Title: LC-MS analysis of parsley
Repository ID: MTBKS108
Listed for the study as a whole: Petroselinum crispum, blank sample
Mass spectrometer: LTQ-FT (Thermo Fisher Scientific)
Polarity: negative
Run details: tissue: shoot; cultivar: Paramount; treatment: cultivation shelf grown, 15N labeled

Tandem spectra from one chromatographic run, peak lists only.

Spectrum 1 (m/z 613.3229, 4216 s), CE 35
211.1287 14
243.1250 4
263.0928 4
295.3268 4
317.3693 11
357.0417 7
392.9998 3
419.1420 4
431.4848 13
447.3768 4
466.8830 7
467.5530 4
496.4180 8
517.3890 4
521.3979 6
525.3469 18
528.8563 8
545.2174 6
549.4594 4
567.0984 13
569.1853 6
570.3389 7
577.3669 6
581.9016 4
583.0407 5
593.0790 5
595.4125 100
597.7860 6

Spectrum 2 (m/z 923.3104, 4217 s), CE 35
519.2843 3
587.3238 2
726.7225 8
727.3483 100
781.2855 2
905.0745 11

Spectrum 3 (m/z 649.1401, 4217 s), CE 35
275.0724 2
397.1424 7
414.9823 2
586.4438 4
587.5572 3
589.7852 5
595.3498 3
602.7933 4
604.5832 11
605.3157 100
616.4565 3
617.3808 8
630.5434 3
631.3450 17

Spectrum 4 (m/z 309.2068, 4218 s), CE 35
96.8917 4
183.1332 40
191.0644 5
195.2090 5
209.1131 21
221.1329 7
239.1812 12
247.1702 4
251.1924 3
263.2620 4
265.0107 5
273.3105 12
291.2328 100

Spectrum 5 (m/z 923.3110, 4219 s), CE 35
551.3602 2
567.0441 2
727.2550 100
781.5088 3
905.2658 2

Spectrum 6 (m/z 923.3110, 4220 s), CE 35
395.2101 2
519.2010 2
619.2470 3
684.3964 3
710.1354 4
726.1511 3
727.3814 59
728.3791 100
782.3718 5
837.9036 5
843.4323 2
876.3336 4
905.3290 2
906.1835 7
906.8713 4

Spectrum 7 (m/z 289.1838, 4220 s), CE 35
245.2263 2
271.1902 100
273.2527 4

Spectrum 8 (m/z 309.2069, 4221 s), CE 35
96.9734 3
183.1296 44
190.9702 2
195.0809 6
209.0326 17
221.2781 3
229.2204 7
237.1201 2
239.1446 21
264.9893 5
273.2946 12
291.2509 100

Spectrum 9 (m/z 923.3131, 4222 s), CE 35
503.1218 3
727.3391 100
781.2983 2
875.2029 3
905.0005 9

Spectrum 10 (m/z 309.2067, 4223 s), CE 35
181.0606 3
183.1093 32
209.1134 13
221.1547 6
229.1078 7
239.2678 30
247.2539 5
251.2026 2
263.1398 2
265.0326 4
273.1907 9
291.2493 100

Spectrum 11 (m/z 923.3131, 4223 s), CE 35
309.2169 3
502.3336 2
520.2873 4
587.4703 4
727.1541 44
728.3602 100
741.8463 3
839.2440 4
864.5164 4
887.0167 3
892.7940 4
906.1777 11

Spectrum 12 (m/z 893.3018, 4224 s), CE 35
279.1180 7
289.0940 4
311.2815 4
481.6603 5
489.4669 7
521.2767 5
537.2968 23
581.4268 5
651.3619 7
669.0384 9
681.5555 7
685.6664 9
696.3335 11
697.3583 41
699.3066 9
715.3746 4
717.2153 42
747.4704 7
751.1854 50
765.4955 4
769.3958 5
788.4730 4
831.2759 5
845.3843 75
849.2098 7
850.9430 4
857.3150 26
875.3987 100

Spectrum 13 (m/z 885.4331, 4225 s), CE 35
456.5257 33
486.9454 100
509.6907 6
539.2375 17
545.1811 57
587.4590 13
653.8787 5
655.1403 12
656.5949 15
669.4002 30
692.5433 19
715.1383 9
717.8590 15
760.7552 22
769.8470 10
797.1980 10
811.4382 13
826.8636 17
838.8788 18
841.5411 63
864.2336 19
867.1951 37
868.4911 24

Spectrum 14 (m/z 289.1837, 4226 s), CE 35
271.2294 100
273.2740 2

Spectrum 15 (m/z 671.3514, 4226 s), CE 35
254.1982 5
281.3407 7
293.2092 4
313.1935 4
351.2631 4
397.2955 11
521.3340 2
534.8029 5
545.5986 4
571.2468 2
575.1334 3
586.7690 14
587.3898 2
596.4000 2
597.5829 6
619.5320 10
625.2095 100
626.1356 6
627.0839 7
627.6995 15
634.5898 2
649.9929 9
652.4943 14
653.2781 15

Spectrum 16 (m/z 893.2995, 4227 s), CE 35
309.1300 4
341.1723 5
351.4318 6
355.0177 5
459.1135 5
489.3278 6
501.3572 8
515.8304 4
521.3055 16
537.3611 9
549.4894 3
639.5141 3
669.6032 4
696.6939 5
697.3786 43
712.4119 4
717.3321 18
747.2657 13
751.0643 22
769.5005 7
821.6860 3
845.3333 66
854.3108 3
855.3991 6
857.2886 11
861.9481 5
874.1666 8
875.4053 100

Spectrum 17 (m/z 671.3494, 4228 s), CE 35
267.2102 2
342.1443 3
375.1587 4
395.3040 3
485.6931 2
491.3836 4
495.0670 2
499.1404 5
509.4012 3
533.1768 6
545.4842 2
560.1741 5
572.9055 9
575.6645 3
576.4509 3
599.0519 5
613.6275 3
617.9790 3
621.4547 10
625.1363 100
627.1677 5
653.2750 33

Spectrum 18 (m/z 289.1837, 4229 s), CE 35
271.1879 100

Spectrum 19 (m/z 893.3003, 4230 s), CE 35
353.1636 4
395.1201 4
489.3062 8
518.3785 4
536.2273 4
537.0890 7
551.3139 3
633.1884 3
651.3621 9
681.1929 3
683.3646 4
689.3792 4
695.0499 5
697.2112 64
699.3303 8
717.3012 41
746.7736 6
747.4789 10
751.1672 27
781.3646 3
802.5383 7
829.0305 7
845.3544 48
849.1339 9
850.5729 3
857.4397 9
874.3045 6
875.2558 100

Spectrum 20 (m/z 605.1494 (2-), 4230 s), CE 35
269.0385 100
311.1423 2
335.2394 2
387.3978 2
443.3040 6
455.1623 6
473.2325 26
545.2635 30
561.1949 4
563.2695 65
586.4538 5
587.4808 4

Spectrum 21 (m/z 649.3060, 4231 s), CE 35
213.1600 2
257.1667 7
274.0522 3
275.0038 31
373.2996 6
471.4146 3
605.2877 100
613.4388 2
631.2626 10

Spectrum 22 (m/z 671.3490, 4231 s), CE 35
297.2631 8
299.0047 5
309.3075 2
325.3434 4
342.7787 8
373.3415 6
377.2376 4
397.3190 8
405.1035 4
471.5544 3
484.1579 3
509.6154 4
542.1439 4
568.4064 3
575.3419 15
595.2365 3
598.2100 4
603.0874 7
607.6613 3
611.5223 5
625.3488 100
636.2658 3
639.1011 2
652.9246 33
653.7138 18

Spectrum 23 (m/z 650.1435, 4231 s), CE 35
199.2482 3
213.1606 2
257.0869 25
275.0699 100
276.1155 5
309.0952 8
373.2900 20
450.1066 3
603.0418 2
604.2170 7
605.1321 26
606.4579 44
613.5609 3
617.4902 2
618.3698 3
631.2654 11
632.2969 5
633.5616 2

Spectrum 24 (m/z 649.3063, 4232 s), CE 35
213.1547 4
256.9901 9
275.1237 55
373.3031 14
603.1507 6
605.2798 100
631.2712 5

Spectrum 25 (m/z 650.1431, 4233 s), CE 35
213.1815 5
232.2568 2
257.0937 24
275.0880 100
276.1819 11
309.1318 2
373.3020 28
374.3103 5
461.3922 3
471.2833 4
491.4825 2
520.1187 4
582.6026 4
604.2351 11
605.3474 15
606.3262 33
626.7236 3
628.1015 4
631.2128 9
632.2285 7
640.6503 5

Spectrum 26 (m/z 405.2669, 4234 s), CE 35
341.3294 20
359.1876 100
359.7882 3
361.2799 2
387.3295 17

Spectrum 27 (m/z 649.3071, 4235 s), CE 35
257.1100 16
274.2350 7
275.0737 49
309.1741 2
373.3650 12
471.1339 2
564.9988 3
570.8591 4
603.1265 2
605.2668 100
613.4136 2
631.2151 7

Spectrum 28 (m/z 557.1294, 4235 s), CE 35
349.0264 2
447.5050 3
471.3083 4
513.2446 100
534.8655 3

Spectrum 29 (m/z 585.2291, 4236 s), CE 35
361.1963 3
496.7380 6
497.3500 33
541.2258 100
567.3625 5

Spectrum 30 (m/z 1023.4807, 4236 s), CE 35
509.1547 50
666.6091 31
727.3861 34
930.7550 42
947.4967 39
1005.4254 100

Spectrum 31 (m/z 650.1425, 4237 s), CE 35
213.1514 2
257.1308 23
273.9999 5
275.0936 100
276.1721 9
309.1784 3
373.3682 17
374.3373 7
471.4139 4
603.7262 4
604.4877 5
605.2049 10
606.3481 27
631.2985 6
632.4194 4

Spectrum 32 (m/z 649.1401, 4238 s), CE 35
213.0509 4
256.2766 6
257.0843 17
274.2354 10
275.1370 76
309.1349 6
373.4011 22
471.3348 4
563.2637 2
575.2286 3
577.2165 4
604.4798 5
605.3575 100
616.2264 4
617.4617 6
628.7996 3
631.1921 8
634.0772 4
639.8758 3

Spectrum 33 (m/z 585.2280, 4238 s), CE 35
496.4301 2
497.4198 35
523.4108 2
541.2169 100
567.3157 2

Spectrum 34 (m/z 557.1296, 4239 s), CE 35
471.2864 3
513.2113 100
520.8803 2

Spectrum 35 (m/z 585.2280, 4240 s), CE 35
361.2328 3
497.3488 38
540.5728 11
541.4150 100
567.4245 2

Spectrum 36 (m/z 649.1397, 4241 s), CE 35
213.0302 3
255.8442 2
257.0209 20
270.2675 2
275.1840 73
309.1406 3
373.3936 14
403.2701 3
560.4957 3
602.7276 2
603.9821 4
605.2843 100
613.3312 3
617.0997 3
630.7757 4
631.4565 7
639.7291 4

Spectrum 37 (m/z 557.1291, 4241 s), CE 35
460.9340 2
471.2391 2
511.3806 3
513.3006 100

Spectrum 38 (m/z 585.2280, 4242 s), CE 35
361.3591 3
497.3455 34
498.4420 35
541.2807 100
542.3011 73
567.1666 2
568.3578 2

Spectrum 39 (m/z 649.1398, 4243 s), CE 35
213.1183 7
257.0536 9
274.3308 16
275.1872 56
311.2521 3
373.2917 18
465.7583 3
479.2407 2
518.9851 4
543.3443 2
585.1403 4
602.5907 9
603.6089 2
605.2340 100
610.3969 2
616.2333 5
630.2203 4
631.3761 16
639.7622 3

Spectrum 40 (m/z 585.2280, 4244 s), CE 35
361.2058 4
362.1968 3
497.3040 20
498.4243 34
541.3536 55
542.3210 100

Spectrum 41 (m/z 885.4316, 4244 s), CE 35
294.2982 11
345.1671 19
487.1506 11
537.1982 8
554.0969 22
575.6091 12
589.1773 21
644.4521 23
662.8063 8
709.0363 19
733.2518 14
799.4326 20
805.2011 10
821.4395 20
828.8694 66
839.6550 26
841.4239 100
849.2786 75
867.1675 66

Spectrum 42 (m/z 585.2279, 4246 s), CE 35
361.3903 3
362.2922 3
497.3339 18
498.4227 40
541.3016 56
542.2817 100

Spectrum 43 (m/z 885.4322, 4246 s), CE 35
367.4128 51
469.4885 15
551.4042 14
555.7197 20
591.3569 15
595.6307 9
609.2579 13
625.0755 74
633.1813 28
670.6058 87
680.7360 16
683.2371 21
704.3856 12
713.2901 22
789.5652 93
791.2992 24
800.2939 71
829.6224 18
831.8432 22
839.3080 40
841.6886 81
848.8479 41
853.5547 20
854.6362 16
860.9633 20
867.0939 100
876.9706 22
880.4637 23

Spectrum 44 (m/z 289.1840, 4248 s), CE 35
245.1370 2
271.2021 100
273.2367 3

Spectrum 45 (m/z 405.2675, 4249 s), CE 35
321.0396 3
336.9838 3
341.3552 40
359.1890 100
359.9891 4
360.9059 2
369.2986 4
387.0087 12

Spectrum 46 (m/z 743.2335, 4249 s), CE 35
269.2008 3
323.0710 3
370.9389 10
433.0481 3
444.9671 3
507.4523 16
535.1677 4
537.1731 8
549.0978 100
593.3637 2
619.3913 4
621.0490 2
624.9833 4
660.9565 2
671.3800 3
693.2540 4
697.1252 4
724.8792 13
725.7361 7
727.1249 3

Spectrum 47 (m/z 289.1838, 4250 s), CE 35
271.1847 100
273.2201 2

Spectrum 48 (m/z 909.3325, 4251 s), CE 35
713.3804 100
767.2688 11
861.4517 11
873.3237 3
891.2470 8

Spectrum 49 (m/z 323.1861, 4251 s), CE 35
113.0189 3
125.0509 2
171.1545 3
178.9457 4
183.0625 3
209.1500 57
211.2375 2
223.2067 5
230.9707 5
235.2622 4
239.2149 2
243.2116 6
247.1345 5
249.0363 5
259.1444 6
261.2822 4
265.2608 32
277.2043 3
278.9960 17
287.1887 40
305.3128 100

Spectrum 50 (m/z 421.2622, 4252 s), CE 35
224.8360 6
227.1286 7
241.0479 11
242.9910 7
249.0916 3
287.0165 3
291.2685 5
293.2893 2
311.6709 4
319.1584 4
321.0396 3
325.2895 29
339.2276 34
344.9916 8
346.8680 6
357.3151 100
359.4252 4
361.1610 9
366.1061 5
375.2316 39
377.2298 13
385.3047 13
403.3538 24
416.3290 3

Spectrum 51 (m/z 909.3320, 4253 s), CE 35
713.3736 100
727.4478 3
767.4150 11
861.4937 6
891.2051 4
